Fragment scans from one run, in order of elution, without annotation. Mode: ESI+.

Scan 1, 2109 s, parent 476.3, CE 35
335.3:100 336.4:20 458.2:4

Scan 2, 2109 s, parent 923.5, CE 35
423.3:100 581.4:80 725.1:56 566.9:32 599.4:17 405.4:15 743.1:14 424.4:12 725.9:10 582.4:10 549.5:7 365.3:7

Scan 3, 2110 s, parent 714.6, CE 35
696.4:100 534.4:16 573.5:11 574.5:5

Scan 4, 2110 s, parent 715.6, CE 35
696.4:100 697.4:34 534.4:17 573.5:11 535.5:5 552.2:4 575.6:4 574.5:4

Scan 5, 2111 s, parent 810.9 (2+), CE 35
736.4:100 680.1:98 737.1:93 1164.6:34 666.2:31 722.7:24 788.1:19 681.1:18 1165.6:17 1065.6:15 1221.6:14 793.5:9 789.1:9 1222.6:9 994.6:9 1166.8:8 727.7:8 1066.6:7

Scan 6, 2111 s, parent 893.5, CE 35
423.3:100 725.2:98 581.4:82 567.0:47 743.0:38 405.4:22 585.0:21 441.4:10 761.0:9 599.4:9 365.2:7 803.8:6 548.9:6 566.1:5

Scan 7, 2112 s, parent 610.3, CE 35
448.3:100 397.3:99 577.3:27 449.3:27 398.3:23 195.1:20 365.3:13 436.3:13 368.2:9 578.4:9 236.2:6 366.3:5 450.3:4

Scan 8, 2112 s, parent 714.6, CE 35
696.4:100 534.4:16 573.5:12

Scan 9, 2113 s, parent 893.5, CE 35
725.2:100 581.4:99 423.4:86 567.0:64 743.0:42 405.4:17 599.4:17 585.0:11 761.1:11 549.2:9 441.4:8 365.4:8 584.3:6 395.4:4

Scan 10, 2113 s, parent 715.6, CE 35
696.4:100 697.4:36 534.4:17 573.5:12 575.6:5 574.5:5 535.4:4

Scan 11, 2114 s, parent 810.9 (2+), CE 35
736.6:100 679.9:27 680.6:25 737.6:23 1164.6:17 788.2:15 722.7:14 666.2:14 1165.6:11 1065.6:8 1221.7:7 1222.6:6 793.2:6 1066.7:5 727.3:4

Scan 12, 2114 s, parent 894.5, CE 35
725.1:100 423.4:73 581.3:59 567.1:48 743.3:33 742.6:19 405.5:16 585.1:15 726.2:15 582.5:13 424.4:11 441.2:9 599.3:9 568.1:9 760.8:8 549.2:6 566.4:4

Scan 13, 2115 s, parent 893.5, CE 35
725.2:100 581.4:94 423.5:86 567.1:37 743.0:27 405.3:17 584.9:16 599.2:11 548.9:9 422.9:8 760.7:8 441.3:7 365.4:4

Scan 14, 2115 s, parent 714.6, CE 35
696.4:100 534.4:15 573.6:11 574.5:4

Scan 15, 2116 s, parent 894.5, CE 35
725.1:100 423.4:68 581.3:60 567.1:52 743.0:44 405.4:15 726.2:12 599.4:11 585.2:11 441.2:10 566.4:9 424.5:9 582.4:9 761.0:7 742.2:7 568.0:7 549.3:6

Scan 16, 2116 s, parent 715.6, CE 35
696.4:100 697.5:34 534.4:16 573.5:10 535.4:5 574.5:4 552.1:4

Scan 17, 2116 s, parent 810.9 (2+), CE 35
736.7:100 680.1:56 737.6:20 1164.7:20 788.2:19 666.2:19 1065.5:12 1165.6:11 681.1:11 722.4:9 723.2:9 1221.7:9 1222.7:5 793.3:5 727.7:5 1066.5:4 308.2:4

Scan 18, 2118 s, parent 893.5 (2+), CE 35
423.4:100 725.1:96 581.5:86 567.0:56 743.0:33 405.4:21 599.5:13 585.1:12 441.4:10 549.1:8 742.4:8 760.9:7 598.9:5 580.8:5 365.4:5

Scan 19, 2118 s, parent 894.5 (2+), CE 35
725.1:100 423.4:76 581.3:58 567.0:53 743.0:46 726.2:19 585.0:17 424.5:15 405.4:14 582.4:10 599.2:10 568.2:7 441.5:7 744.1:6 742.3:5 760.8:5 761.4:4

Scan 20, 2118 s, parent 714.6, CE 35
696.4:100 534.5:17 573.5:10

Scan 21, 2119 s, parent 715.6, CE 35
696.4:100 697.4:33 534.4:15 573.5:11 535.5:5 552.1:4

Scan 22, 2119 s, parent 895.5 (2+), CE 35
725.2:100 726.1:79 423.3:71 743.0:58 567.1:57 581.3:46 582.4:41 424.4:39 744.0:35 568.0:34 585.1:20 761.0:18 405.4:11 441.3:9 599.4:9 586.1:9 742.3:8 566.4:7

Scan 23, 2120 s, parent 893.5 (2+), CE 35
423.4:100 725.2:100 581.4:87 567.0:54 743.2:29 405.4:22 599.4:12 549.1:9 441.4:8 585.1:8 742.4:7 365.5:5

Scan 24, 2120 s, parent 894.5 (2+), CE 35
725.1:100 423.4:71 581.3:62 742.9:46 567.1:42 726.2:20 584.9:19 760.7:15 582.5:14 424.4:14 405.4:12 599.3:11 566.5:10 441.2:7 549.1:6 743.9:5 568.1:5 761.4:4

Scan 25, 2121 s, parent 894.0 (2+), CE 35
725.2:100 423.4:69 581.4:59 567.0:48 743.0:33 405.5:16 585.0:13 599.5:10 549.2:8 742.3:6 441.3:6 760.6:6 424.5:5 726.3:5 580.8:4

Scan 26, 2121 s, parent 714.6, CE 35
696.4:100 534.5:16 573.5:10

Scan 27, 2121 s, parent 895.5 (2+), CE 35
725.1:100 726.2:82 423.4:66 567.1:59 743.0:58 582.4:45 424.4:45 568.1:42 581.4:42 744.0:37 584.9:24 405.5:14 761.1:14 585.9:11 762.1:11 600.4:9 566.5:9 441.3:8

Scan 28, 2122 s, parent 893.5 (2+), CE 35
725.2:100 423.4:90 581.4:71 567.0:48 743.1:34 405.5:24 599.2:14 585.2:10 365.4:8 549.2:6 441.2:6 742.3:5

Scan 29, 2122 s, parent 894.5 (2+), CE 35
725.2:100 423.4:63 581.4:53 567.0:48 743.2:35 726.2:16 582.5:13 585.1:13 405.4:12 424.4:11 599.3:10 568.0:10 742.4:9 761.1:7 441.5:7 744.1:5 760.5:5 549.3:5

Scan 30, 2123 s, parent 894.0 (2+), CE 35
725.2:100 423.4:79 581.4:77 743.0:45 567.1:44 584.9:16 405.4:15 599.4:11 566.5:9 441.2:8 761.0:6 365.4:6 742.2:5 549.1:5 582.4:4

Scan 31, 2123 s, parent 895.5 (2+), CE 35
725.1:100 423.3:71 726.1:68 743.0:65 567.1:45 581.3:45 424.4:40 582.4:37 568.1:36 744.0:35 584.9:21 761.0:20 566.5:15 405.4:13 599.2:10 761.9:10 441.3:10 742.3:9

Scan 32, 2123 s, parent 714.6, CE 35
696.4:100 534.5:15 573.5:10

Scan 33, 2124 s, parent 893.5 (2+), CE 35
423.3:100 725.3:94 581.4:84 566.9:53 743.1:31 405.4:22 585.1:10 599.5:10 724.6:9 742.4:8 549.1:7 441.2:6 365.4:5 761.0:4

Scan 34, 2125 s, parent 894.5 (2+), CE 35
725.1:100 423.4:60 581.4:55 567.0:47 743.0:43 726.2:15 405.4:13 424.5:12 584.9:12 582.4:12 599.3:11 760.9:9 568.1:7 441.4:7 744.1:5 742.2:5 365.4:4 566.3:4

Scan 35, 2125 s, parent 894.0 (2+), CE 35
725.2:100 423.4:67 581.4:59 567.1:43 743.0:43 405.4:17 584.9:13 441.2:9 599.4:8 549.2:7 726.3:7 424.4:6 760.9:6 582.5:6 566.4:5

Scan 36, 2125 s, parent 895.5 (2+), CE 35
725.2:100 726.2:87 423.4:75 743.1:66 567.0:65 581.4:43 424.4:39 744.0:36 582.4:36 568.0:32 584.9:23 760.9:19 405.5:12 742.4:10 586.1:8 441.3:8 727.2:7 600.6:7

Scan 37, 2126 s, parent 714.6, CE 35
696.4:100 534.4:16 573.5:11

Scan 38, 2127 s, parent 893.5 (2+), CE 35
423.4:100 725.2:99 581.3:90 567.0:54 742.9:45 405.4:21 585.1:15 599.3:9 441.4:8 760.8:8 549.1:7

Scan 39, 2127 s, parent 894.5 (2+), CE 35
725.2:100 423.4:66 566.9:58 581.4:56 743.1:33 726.2:14 405.4:13 582.4:13 585.0:12 424.4:11 742.4:11 599.3:8 744.0:8 441.2:7 568.1:7 760.9:7 365.4:5 760.3:4

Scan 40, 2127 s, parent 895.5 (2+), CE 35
725.2:100 726.2:73 423.3:71 743.0:57 567.1:48 581.4:46 424.4:35 744.0:34 582.4:34 585.1:24 568.0:23 761.4:17 405.4:13 441.3:11 586.1:10 742.1:10 549.2:9 406.4:9

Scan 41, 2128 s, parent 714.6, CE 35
696.4:100 534.5:15 573.5:11 574.4:4

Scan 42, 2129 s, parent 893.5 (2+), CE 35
423.4:100 725.2:100 581.5:92 567.0:46 743.1:38 405.5:21 599.5:10 585.2:10 441.2:9 365.4:8 742.3:7 760.9:6 549.1:6

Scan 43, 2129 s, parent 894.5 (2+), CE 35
725.1:100 423.4:65 581.4:60 567.0:54 743.0:49 726.2:17 585.0:14 582.4:12 405.3:11 760.9:10 599.3:9 441.3:8 424.5:7 568.1:7 549.1:5 742.2:5 744.1:5 365.4:4

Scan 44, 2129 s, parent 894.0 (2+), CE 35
725.2:100 581.4:69 423.3:67 567.1:46 743.0:37 405.4:13 599.3:13 585.0:12 760.9:9 441.2:6 549.4:5 742.4:5 424.4:5 744.2:4 566.4:4 365.5:4

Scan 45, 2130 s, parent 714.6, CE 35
696.4:100 534.4:17 573.6:13

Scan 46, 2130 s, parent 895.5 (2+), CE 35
725.2:100 423.4:78 726.2:63 567.1:50 581.3:47 743.1:45 744.1:39 568.0:37 582.4:36 424.5:33 742.5:18 585.2:17 761.2:14 405.4:12 727.3:10 599.3:10 586.1:9 762.1:7

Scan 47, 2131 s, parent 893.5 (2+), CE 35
725.1:100 423.4:93 581.3:90 567.0:55 743.1:33 405.4:18 599.4:13 585.1:10 441.2:8 365.4:7 549.1:6

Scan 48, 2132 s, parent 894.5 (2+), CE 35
725.1:100 423.4:79 581.4:61 567.1:48 743.1:41 742.5:19 726.2:17 405.4:17 585.0:14 599.2:14 582.3:13 424.3:12 761.0:11 441.3:9 744.1:8 566.5:7 568.2:7 549.0:6

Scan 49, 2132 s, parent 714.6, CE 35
696.4:100 534.4:15 573.4:12

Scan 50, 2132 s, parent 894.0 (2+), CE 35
725.1:100 423.4:88 581.4:72 567.0:51 743.2:40 405.4:18 585.0:13 599.4:13 742.5:11 441.1:8 760.8:8 549.0:7

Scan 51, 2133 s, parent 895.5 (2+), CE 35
725.1:100 726.1:83 423.4:75 567.1:62 743.1:51 581.4:50 582.4:39 424.4:35 568.0:28 744.1:24 584.8:16 760.7:14 405.5:12 742.5:11 441.3:11 566.5:10 599.2:9 585.7:8

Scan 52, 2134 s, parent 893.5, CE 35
725.1:100 423.4:89 581.5:86 567.1:40 742.9:40 405.4:18 599.2:13 584.8:12 580.8:9 441.3:7 365.4:5 761.0:5 549.0:5 566.4:5

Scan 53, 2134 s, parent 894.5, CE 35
725.2:100 423.4:67 581.4:65 742.9:53 567.1:52 726.2:18 585.0:14 582.5:13 405.4:11 424.5:11 599.3:10 760.8:10 441.1:7 566.3:6 568.2:6 549.1:4

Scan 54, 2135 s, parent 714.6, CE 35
696.4:100 534.5:16 573.5:13 574.6:5

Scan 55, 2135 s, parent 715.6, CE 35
696.4:100 697.4:33 534.4:16 573.5:13 535.5:6 552.3:5 575.6:4

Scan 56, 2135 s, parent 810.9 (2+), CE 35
737.1:100 680.2:92 736.4:86 666.1:36 788.1:27 1164.6:26 681.1:24 1165.6:21 722.5:19 723.1:18 1221.7:17 1065.5:17 667.1:10 1066.6:10 727.7:9 793.8:8 1222.6:8 789.1:8

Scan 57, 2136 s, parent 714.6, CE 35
696.4:100 534.5:18 573.5:12 574.6:4

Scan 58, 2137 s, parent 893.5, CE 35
423.4:100 581.4:92 725.3:85 567.1:36 743.2:33 405.5:21 584.8:14 760.7:14 599.3:13 742.4:12 441.4:11 566.4:5 724.6:5

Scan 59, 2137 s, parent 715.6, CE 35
696.4:100 697.4:26 534.5:15 573.5:12 574.6:5 535.4:4 552.1:4

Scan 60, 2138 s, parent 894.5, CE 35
725.2:100 423.4:88 581.4:60 567.0:54 743.0:53 726.3:21 424.4:19 582.4:18 584.8:15 760.9:12 599.3:11 405.4:11 744.1:6 568.0:6 566.4:5 441.3:5 549.2:5 406.4:5

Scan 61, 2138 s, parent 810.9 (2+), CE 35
736.7:100 680.1:70 737.6:24 1164.6:20 666.1:19 722.7:18 788.2:14 1165.8:13 1221.6:10 1065.6:9 1222.7:7 793.7:7 681.2:6 667.0:6 789.1:6 1066.6:5 994.5:5 1166.8:5

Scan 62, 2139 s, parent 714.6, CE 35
696.4:100 534.4:17 573.5:13 574.6:5

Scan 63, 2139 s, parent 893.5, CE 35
423.5:100 725.2:90 581.3:86 566.9:45 743.1:26 405.4:15 599.4:15 584.9:13 365.4:12 407.3:12 724.6:10 549.0:8 567.6:7 441.1:5 550.2:5

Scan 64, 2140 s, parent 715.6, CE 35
696.4:100 697.5:31 534.5:15 573.5:12 574.5:5 535.5:4

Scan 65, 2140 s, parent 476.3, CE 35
458.2:100 335.3:91 459.3:19 336.3:13 415.3:12 261.4:7

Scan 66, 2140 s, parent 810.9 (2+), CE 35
680.1:100 736.4:82 737.1:81 1164.6:28 788.2:28 666.1:26 681.1:21 1165.6:17 1221.7:14 1065.6:13 723.2:12 722.4:12 1222.6:10 793.7:9 738.0:8 667.0:8 1066.6:8 727.8:7

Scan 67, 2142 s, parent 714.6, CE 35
696.4:100 534.4:16 573.5:14

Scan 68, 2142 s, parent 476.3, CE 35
458.2:100 335.3:81 459.2:15 336.4:12 415.3:10 261.3:6

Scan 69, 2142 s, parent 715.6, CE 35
696.4:100 697.5:42 534.4:17 573.5:14 535.4:5 574.5:5

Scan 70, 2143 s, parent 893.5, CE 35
423.3:100 581.3:69 725.0:66 567.1:38 405.5:25 743.1:15 549.6:11 726.0:11 803.7:9 760.5:9 584.5:8 742.5:7 599.3:6 309.1:5

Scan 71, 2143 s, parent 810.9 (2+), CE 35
736.7:100 679.8:34 680.6:31 737.7:21 1164.7:19 666.1:17 722.7:16 788.6:12 1165.6:12 1065.5:9 1221.6:9 787.9:9 1222.6:7 793.4:7 727.8:6 994.6:5 1066.5:4

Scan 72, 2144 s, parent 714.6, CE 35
696.4:100 534.4:16 573.5:13

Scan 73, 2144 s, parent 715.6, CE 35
696.4:100 697.4:36 534.4:18 573.4:10 535.4:6

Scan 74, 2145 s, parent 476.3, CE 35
458.3:100 335.3:90 459.4:18 336.3:17 415.2:9 261.3:8

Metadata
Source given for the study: Glycine max
Acquired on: LTQ-FT (Thermo Fisher Scientific)
This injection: cultivar: Koitozairai; organism: Glycine max; tissue: green seed
Dataset: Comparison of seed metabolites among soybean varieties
